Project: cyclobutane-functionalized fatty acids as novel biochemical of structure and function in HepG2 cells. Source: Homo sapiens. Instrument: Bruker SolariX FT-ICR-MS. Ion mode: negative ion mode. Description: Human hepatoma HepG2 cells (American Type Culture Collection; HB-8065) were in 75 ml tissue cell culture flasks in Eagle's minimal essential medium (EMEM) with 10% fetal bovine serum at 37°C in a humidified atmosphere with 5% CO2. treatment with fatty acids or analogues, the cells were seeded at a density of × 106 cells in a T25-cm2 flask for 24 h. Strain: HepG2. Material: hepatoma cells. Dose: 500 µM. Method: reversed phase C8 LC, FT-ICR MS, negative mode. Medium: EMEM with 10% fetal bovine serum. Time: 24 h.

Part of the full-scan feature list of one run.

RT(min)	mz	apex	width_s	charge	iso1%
0.25	671.067	8.4e4	13	-	-
0.30	827.081	1.1e5	8	-	-
0.51	827.082	1.2e5	6	-	-
1.17	827.080	8.3e4	14	-	-
1.45	650.603	7.9e4	8	-	-
1.87	650.599	7.8e4	9	-	-
2.41	827.082	1.1e5	11	-	-
2.64	827.082	8.3e4	10	-	-
2.85	671.067	1.4e5	36	-	-
2.91	827.084	1.1e5	5	-	-
3.09	827.080	1.3e5	10	-	-
3.78	827.082	8.8e4	7	-	-
3.79	650.706	4.9e4	7	-	-
4.14	827.081	1.1e5	17	-	-
4.42	827.081	1.3e5	8	-	-
4.45	650.720	6.7e4	7	-	-
4.60	671.066	8.4e4	8	-	-
4.64	827.081	9.8e4	10	1	67
4.76	671.067	9.3e4	11	-	-
4.90	827.081	1.2e5	13	-	-
4.97	671.067	1.1e5	8	-	-
5.24	827.082	1.3e5	13	-	-
5.27	671.068	1.1e5	16	-	-
5.53	671.067	7.7e4	6	-	-
5.69	827.082	1.1e5	15	-	-
5.99	649.788	6.8e4	11	-	-
6.72	671.067	1.3e5	24	-	-
7.08	827.083	1.3e5	17	-	-
7.11	671.067	9.8e4	19	-	-
7.38	827.083	1.4e5	5	-	-
7.75	671.067	1.0e5	27	-	-
8.06	671.067	9.2e4	15	-	-
8.33	981.097	1.0e5	10	-	-
8.42	827.082	1.3e5	48	-	-
8.89	827.081	1.0e5	33	-	-
8.90	671.067	1.4e5	69	-	-
9.57	671.067	9.5e4	18	-	-
9.95	827.081	1.3e5	30	-	-
10.12	671.067	1.4e5	56	-	-
10.21	981.097	8.3e4	5	-	-
10.81	827.081	1.1e5	29	-	-
10.92	671.067	1.1e5	20	-	-
10.99	449.144	1.4e5	17	-	-
11.68	827.081	1.4e5	33	-	-
11.95	827.082	1.3e5	47	-	-
12.10	671.067	1.2e5	43	-	-
12.29	804.554	1.0e5	23	-	-
12.38	650.363	6.6e4	5	-	-
12.44	806.571	8.6e4	12	-	-
12.54	477.316	8.0e4	7	-	-
12.63	449.171	1.1e5	10	-	-
12.66	431.184	8.0e4	5	-	-
12.68	827.082	1.1e5	5	-	-
12.69	143.731	6.3e4	8	-	-
12.72	806.571	8.6e4	13	-	-
13.26	806.571	1.3e5	12	-	-
13.35	981.098	8.0e4	7	-	-
13.57	807.573	7.3e4	5	-	-
13.68	981.098	1.0e5	15	-	-
13.69	671.067	1.2e5	62	-	-
13.72	827.082	1.3e5	60	-	-
13.74	447.305	1.1e5	13	-	-
13.74	433.135	8.6e4	4	-	-
13.83	388.151	1.5e5	12	-	-
13.93	437.285	1.4e5	13	-	-
13.99	827.081	1.2e5	15	-	-
14.02	807.574	1.3e5	10	-	-
14.17	828.553	7.8e4	6	-	-
14.22	343.167	9.7e4	4	-	-
14.32	955.553	1.4e5	14	1	66
14.50	279.161	9.2e4	14	-	-
14.53	827.083	1.4e5	24	-	-
14.57	603.363	1.4e5	7	-	-
14.69	309.172	1.3e5	13	-	-
14.87	981.096	1.0e5	7	-	-
14.90	671.067	1.4e5	46	-	-
14.92	353.197	1.4e5	13	-	-
14.93	827.081	1.3e5	15	-	-
14.96	790.539	1.2e5	16	-	-
15.02	573.321	8.6e4	6	-	-
15.08	617.346	1.0e5	8	-	-
15.11	461.320	9.9e4	10	-	-
15.14	816.553	7.0e4	8	-	-
15.52	832.586	1.1e5	9	-	-
15.81	816.555	9.2e4	6	-	-
15.95	829.556	9.5e4	18	-	-
15.96	650.551	8.5e4	7	-	-
15.98	631.361	1.2e5	4	-	-
15.99	587.336	1.2e5	9	-	-
16.01	450.256	1.4e5	10	-	-
16.01	500.290	7.3e4	12	-	-
16.01	650.080	7.2e4	7	-	-
16.04	650.960	6.3e4	5	-	-
16.14	808.576	1.4e5	13	-	-
16.14	778.542	1.1e5	17	-	-
16.16	268.202	7.2e4	12	-	-
16.20	803.542	1.1e5	21	-	-
16.22	791.543	1.1e5	14	-	-
16.25	833.588	1.0e5	14	-	-
16.28	816.554	1.2e5	20	-	-
16.31	827.081	1.3e5	68	-	-
16.38	671.067	1.0e5	33	-	-
16.40	808.576	9.8e4	21	-	-
16.49	778.540	7.0e4	5	-	-
16.59	777.528	7.7e4	5	-	-
16.71	816.554	1.0e5	16	-	-
16.71	833.588	8.8e4	14	-	-
16.83	829.556	1.0e5	16	-	-
16.83	512.291	6.9e4	5	-	-
16.84	538.306	1.2e5	17	-	-
16.84	268.202	5.3e4	12	-	-
16.87	854.568	1.2e5	13	-	-
16.89	806.553	1.3e5	4	-	-
16.98	791.543	1.0e5	21	-	-
16.99	827.081	1.3e5	20	-	-
17.02	808.576	1.2e5	20	-	-
17.02	778.542	8.8e4	7	-	-
17.04	671.067	1.2e5	39	-	-
17.04	777.529	9.0e4	11	-	-
17.08	803.542	7.0e4	8	-	-
17.22	804.535	7.7e4	6	-	-
17.26	858.599	9.9e4	11	-	-
17.29	775.578	1.1e5	14	-	-
17.29	650.013	8.8e4	6	-	-
17.31	803.542	1.0e5	19	-	-
17.32	538.306	1.2e5	16	-	-
17.34	778.541	9.7e4	14	-	-
17.35	817.556	8.3e4	4	-	-
17.40	268.202	8.1e4	35	-	-
17.43	808.576	1.1e5	22	-	-
17.46	453.275	1.5e5	16	-	-
17.49	804.535	1.1e5	12	-	-
17.50	833.588	1.1e5	20	-	-
17.56	321.208	1.4e5	8	-	-
17.56	829.556	1.0e5	42	-	-
17.58	777.529	9.4e4	15	-	-
17.59	791.543	1.0e5	6	-	-
17.61	778.540	1.1e5	11	-	-
17.73	827.081	1.5e5	32	-	-
17.86	790.540	1.1e5	18	-	-
18.08	827.082	1.3e5	22	-	-
18.11	671.066	1.0e5	40	-	-
18.38	253.216	1.0e5	5	-	-
18.49	791.543	9.1e4	9	-	-
18.52	671.067	1.3e5	26	-	-
18.53	833.588	8.3e4	13	-	-
18.65	817.556	9.6e4	5	-	-
18.68	830.548	9.3e4	11	-	-
18.76	858.600	9.0e4	5	-	-
18.79	401.286	8.7e4	10	-	-
18.79	276.875	5.6e4	5	-	-
18.80	777.529	9.5e4	13	-	-
18.82	802.538	1.4e5	39	-	-
18.85	268.202	1.1e5	39	-	-
18.89	805.538	9.1e4	16	-	-
19.00	671.067	1.2e5	16	-	-
19.01	779.543	1.1e5	11	-	-
19.03	827.081	1.5e5	30	-	-
19.07	805.537	7.6e4	4	-	-
19.09	802.539	1.3e5	36	-	-
19.13	854.567	1.1e5	13	-	-
19.25	803.606	7.8e4	5	-	-
19.26	804.524	9.6e4	13	-	-
19.28	827.081	1.1e5	24	-	-
19.29	828.553	1.3e5	89	-	-
19.32	776.581	9.4e4	18	-	-
19.34	858.598	1.1e5	32	-	-
19.35	777.528	1.3e5	7	-	-
19.38	268.874	5.7e4	8	-	-
19.40	671.066	1.1e5	18	-	-
19.40	854.568	9.9e4	6	-	-
19.41	397.270	6.8e4	10	-	-
19.43	830.589	9.6e4	18	-	-
19.49	816.553	1.4e5	39	-	-
19.53	791.544	7.8e4	6	-	-
19.55	830.547	9.7e4	12	-	-
19.64	805.578	1.0e5	13	-	-
19.70	803.608	1.1e5	7	-	-
19.74	791.542	1.1e5	15	-	-
19.83	804.524	1.1e5	14	-	-
19.83	650.214	9.0e4	6	-	-
19.91	981.098	1.0e5	23	-	-
19.92	1584.965	6.6e4	7	-	-
19.98	802.539	1.3e5	29	-	-
20.09	854.567	1.4e5	13	-	-
20.10	805.588	7.3e4	9	-	-
20.14	671.067	1.3e5	50	-	-
20.22	858.599	9.3e4	15	-	-
20.28	856.582	9.2e4	5	-	-
20.28	402.296	5.6e4	8	-	-
20.31	807.556	1.0e5	10	-	-
20.34	403.302	1.1e5	11	-	-
20.35	833.589	1.4e5	119	-	-
20.35	804.585	1.1e5	14	-	-
20.53	804.513	9.4e4	11	-	-
20.56	805.578	1.5e5	42	-	-
20.61	830.589	1.4e5	72	-	-
20.61	858.599	1.2e5	21	-	-
20.62	777.528	1.1e5	12	-	-
20.62	828.553	8.2e4	6	-	-
20.64	776.580	1.3e5	74	-	-
20.65	402.297	8.0e4	14	-	-
20.65	268.874	6.8e4	22	-	-
20.67	804.596	8.6e4	8	-	-
20.71	802.539	1.1e5	22	-	-
20.74	671.067	1.3e5	37	-	-
20.76	669.443	9.8e4	10	-	-
21.00	805.578	1.3e5	22	-	-
21.09	402.297	6.1e4	10	-	-
21.12	833.589	7.2e4	9	-	-
21.13	776.524	1.2e5	14	-	-
21.19	277.209	5.4e4	15	-	-
21.25	1068.820	1.5e5	14	-	-
21.30	283.265	8.4e4	4	-	-
21.31	833.590	7.7e4	6	-	-
21.40	807.556	1.1e5	8	-	-
21.40	872.536	9.9e4	14	-	-
21.42	857.585	7.8e4	9	-	-
21.45	277.209	6.5e4	7	-	-
21.48	833.590	9.0e4	4	-	-
21.51	804.524	1.5e5	111	-	-
21.51	808.576	1.3e5	23	-	-
21.51	827.081	1.3e5	22	-	-
21.51	268.874	5.7e4	15	-	-
21.54	804.585	1.5e5	65	-	-
21.54	856.583	1.4e5	28	-	-
21.55	720.521	8.6e4	4	-	-
21.55	402.297	6.9e4	23	-	-
21.56	671.067	1.3e5	30	-	-
21.56	776.525	1.3e5	28	-	-
21.58	276.875	1.1e5	129	-	-
21.62	804.513	8.8e4	4	-	-
21.64	268.537	1.1e5	127	-	-
21.65	277.209	8.0e4	12	-	-
21.67	807.557	1.4e5	13	-	-
21.67	825.526	1.0e5	5	-	-
21.70	720.520	1.1e5	5	-	-
21.89	148.641	1.2e5	7	-	-
21.91	596.576	9.5e4	8	-	-
21.94	297.788	1.2e5	10	-	-
21.94	298.285	8.6e4	6	-	-
21.95	827.081	1.2e5	20	-	-
21.95	298.277	9.6e4	12	-	-
21.97	352.303	7.1e4	8	-	-
22.01	981.095	9.6e4	20	-	-
22.16	804.524	1.3e5	18	-	-
22.18	1564.071	9.8e4	8	-	-
22.21	807.558	1.4e5	16	-	-
22.21	850.535	1.3e5	16	-	-
22.21	277.209	7.3e4	19	-	-
22.25	776.580	9.4e4	11	-	-
22.27	802.539	8.6e4	7	-	-
22.28	402.297	6.1e4	11	-	-
22.33	650.195	8.3e4	12	-	-
22.36	830.589	1.5e5	30	-	-
22.40	268.537	1.2e5	44	-	-
22.42	298.281	1.2e5	8	-	-
22.42	827.080	1.1e5	15	-	-
22.46	805.578	1.4e5	40	-	-
22.48	776.526	1.4e5	35	-	-
22.49	277.209	6.1e4	13	-	-
22.52	804.524	1.3e5	24	-	-
22.52	780.546	7.9e4	5	-	-
22.57	825.525	1.1e5	10	-	-
22.57	650.178	8.0e4	8	-	-
22.60	671.067	1.2e5	31	-	-
22.61	850.536	1.4e5	17	-	-
22.63	817.480	7.2e4	7	-	-
22.64	857.586	1.4e5	30	-	-
22.70	722.480	1.4e5	33	-	-
22.70	831.593	8.0e4	4	-	-
22.96	855.478	1.3e5	7	-	-
23.05	821.512	9.8e4	10	-	-
23.09	793.482	1.0e5	4	-	-
23.26	750.500	1.2e5	13	-	-
23.32	824.522	1.0e5	8	-	-
23.32	805.578	1.0e5	16	-	-
23.32	297.277	9.6e4	36	-	-
23.32	268.537	6.9e4	48	-	-
23.33	725.446	7.3e4	5	-	-
23.35	776.529	9.6e4	11	-	-
23.38	258.186	6.8e4	15	-	-
23.44	804.585	8.9e4	5	-	-
23.49	276.875	7.6e4	54	-	-
23.52	830.589	1.1e5	20	-	-
23.55	804.521	7.3e4	13	-	-
23.64	802.541	9.2e4	43	-	-
23.67	771.498	1.5e5	14	-	-
23.76	821.512	1.4e5	12	-	-
23.79	441.777	1.1e5	10	2	65
23.91	277.850	7.0e4	17	-	-
23.93	833.516	1.2e5	13	-	-
23.94	734.459	1.3e5	7	-	-
23.94	277.515	8.2e4	10	-	-
23.97	830.547	1.3e5	56	-	-
24.05	877.553	1.4e5	35	-	-
24.05	981.096	1.2e5	23	-	-
24.08	719.469	1.2e5	7	-	-
24.11	777.529	1.0e5	10	-	-
24.11	803.544	7.9e4	11	-	-
24.17	804.574	1.4e5	4	-	-
24.20	897.522	1.3e5	9	-	-
24.20	746.488	8.0e4	6	-	-
24.21	734.535	1.5e5	40	-	-
24.21	260.842	6.5e4	9	-	-
24.24	779.544	1.2e5	38	-	-
24.27	297.277	6.6e4	8	-	-
24.29	257.854	6.6e4	6	-	-
24.32	269.515	6.9e4	15	-	-
24.33	429.777	6.7e4	5	-	-
24.41	245.506	1.3e5	13	-	-
24.41	1646.046	1.1e5	14	-	-
24.42	799.528	1.4e5	12	-	-
24.44	913.542	8.1e4	5	-	-
24.47	660.447	1.3e5	10	-	-
24.47	804.574	1.2e5	13	-	-
24.48	671.078	7.3e4	7	-	-
24.50	442.768	1.4e5	11	-	-
24.50	734.470	1.3e5	8	-	-
24.50	954.510	1.3e5	11	-	-
24.50	177.120	1.1e5	13	-	-
24.51	1647.048	1.5e5	15	-	-
24.51	827.082	1.5e5	40	-	-
24.53	835.489	1.3e5	11	-	-
24.54	775.513	1.3e5	17	-	-
24.54	278.522	8.1e4	13	-	-
24.54	443.270	6.9e4	8	-	-
24.57	981.098	1.2e5	7	-	-
24.60	826.516	9.5e4	7	-	-
24.65	804.535	1.1e5	5	-	-
24.72	696.283	1.4e5	7	-	-
24.72	237.506	7.2e4	8	-	-
24.77	568.484	9.2e4	5	-	-
24.77	291.195	7.1e4	5	-	-
24.78	804.575	1.1e5	12	-	-
24.78	417.274	6.8e4	9	-	-
24.81	249.182	7.7e4	10	-	-
24.84	862.505	1.4e5	10	-	-
24.86	849.525	1.2e5	5	-	-
24.87	747.530	9.6e4	7	-	-
24.89	772.494	1.1e5	17	-	-
24.90	1039.607	1.1e5	13	-	-
24.92	1551.958	1.1e5	4	-	-
24.92	807.575	1.1e5	9	-	-
24.93	854.557	1.5e5	8	-	-
24.93	1577.969	9.3e4	7	-	-
24.95	814.538	7.5e4	9	-	-
24.96	856.487	1.2e5	12	-	-
24.96	394.270	9.0e4	8	-	-
24.98	685.489	1.3e5	11	-	-
24.98	804.575	1.2e5	10	-	-
25.02	671.451	8.7e4	9	-	-
25.05	711.504	1.4e5	14	-	-
25.05	826.516	1.4e5	29	-	-
25.05	779.544	1.0e5	7	-	-
25.07	1591.046	1.3e5	11	-	-
25.07	763.515	1.3e5	35	-	-
25.07	1647.060	9.8e4	5	-	-
25.08	981.097	1.3e5	10	-	-
25.08	582.486	1.2e5	12	-	-
25.08	887.628	1.2e5	6	-	-
25.10	1425.008	1.3e5	4	-	-
25.10	284.203	6.3e4	11	-	-
25.11	443.775	1.5e5	9	-	-
25.11	177.523	1.2e5	9	-	-
25.13	1590.034	1.3e5	6	-	-
25.16	194.176	1.0e5	11	-	-
25.17	736.495	8.8e4	9	-	-
25.19	734.353	1.2e5	5	-	-
25.20	806.557	1.2e5	18	-	-
25.22	405.273	8.3e4	11	-	-
25.23	1498.007	1.1e5	7	-	-
25.25	1499.946	1.4e5	4	-	-
25.25	738.543	1.4e5	14	-	-
25.26	976.627	1.1e5	7	-	-
25.26	275.531	1.0e5	68	-	-
25.29	369.249	1.4e5	13	-	-
25.29	147.709	1.2e5	11	-	-
25.31	833.491	1.5e5	14	-	-
25.31	147.909	6.2e4	4	-	-
25.34	739.529	1.5e5	12	-	-
25.34	747.500	1.4e5	10	-	-
25.34	253.514	1.3e5	23	-	-
25.34	585.463	8.9e4	11	-	-
25.35	865.547	1.5e5	15	-	-
25.37	1530.909	1.2e5	4	-	-
25.37	584.515	1.1e5	8	-	-
25.37	510.055	1.0e5	9	-	-
25.38	153.113	7.5e4	9	-	-
25.40	1522.004	1.2e5	11	-	-
25.41	776.498	1.1e5	11	-	-
25.41	792.527	9.9e4	8	-	-
25.43	934.618	1.5e5	14	-	-
25.43	773.513	1.5e5	5	-	-
25.49	1269.694	1.1e5	4	-	-
25.50	716.477	1.0e5	10	-	-
25.52	879.570	9.2e4	9	-	-
25.52	344.253	6.1e4	7	-	-
25.53	750.556	1.2e5	18	-	-
25.53	262.186	1.1e5	22	3	64
